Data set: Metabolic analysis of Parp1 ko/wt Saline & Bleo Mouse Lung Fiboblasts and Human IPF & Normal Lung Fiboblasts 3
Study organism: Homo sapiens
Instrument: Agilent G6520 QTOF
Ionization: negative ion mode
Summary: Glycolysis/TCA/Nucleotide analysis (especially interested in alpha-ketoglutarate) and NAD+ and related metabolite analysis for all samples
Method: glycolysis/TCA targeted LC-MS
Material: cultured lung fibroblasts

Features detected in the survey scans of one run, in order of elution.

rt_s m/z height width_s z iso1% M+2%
1150 192.955 5.0e2 23 - - -
1151 377.991 7.9e2 4 - - -
1152 269.246 5.4e2 22 - - -
1153 129.089 8.5e2 12 - - -
1153 693.972 5.5e2 26 - - -
1153 113.020 5.0e2 17 - - -
1154 984.007 1.1e3 21 - - -
1155 784.145 7.1e2 15 - - -
1155 1007.993 6.5e2 24 - - -
1155 305.020 6.0e2 13 - - -
1155 391.032 5.2e2 12 - - -
1157 71.032 7.3e2 15 - - -
1157 286.908 6.2e2 10 - - -
1157 161.017 5.9e2 11 - - -
1157 928.056 5.5e2 8 - - -
1158 89.042 9.5e2 19 - - -
1158 882.027 5.6e2 17 - - -
1159 186.983 1.1e3 5 - - -
1159 281.247 6.2e2 22 - - -
1159 508.949 6.1e2 14 - - -
1160 383.029 7.8e2 7 - - -
1160 96.969 7.7e2 16 - - -
1161 199.168 4.9e2 16 - - -
1162 262.963 9.4e2 12 - - -
1162 366.934 9.3e2 12 - - -
1162 299.004 7.8e2 34 - - -
1162 456.964 7.6e2 10 - - -
1162 371.976 7.3e2 12 - - -
1162 302.010 6.6e2 13 - - -
1162 223.020 6.5e2 9 - - -
1163 288.955 9.0e2 15 - - -
1164 121.032 8.2e2 11 - - -
1165 227.202 9.5e2 4 - - -
1166 418.912 8.8e2 8 - - -
1166 196.979 6.8e2 7 - - -
1166 257.923 5.2e2 11 - - -
1167 133.003 6.3e2 17 - - -
1167 192.958 5.6e2 6 - - -
1167 332.916 5.5e2 14 - - -
1168 661.370 5.4e2 52 - - -
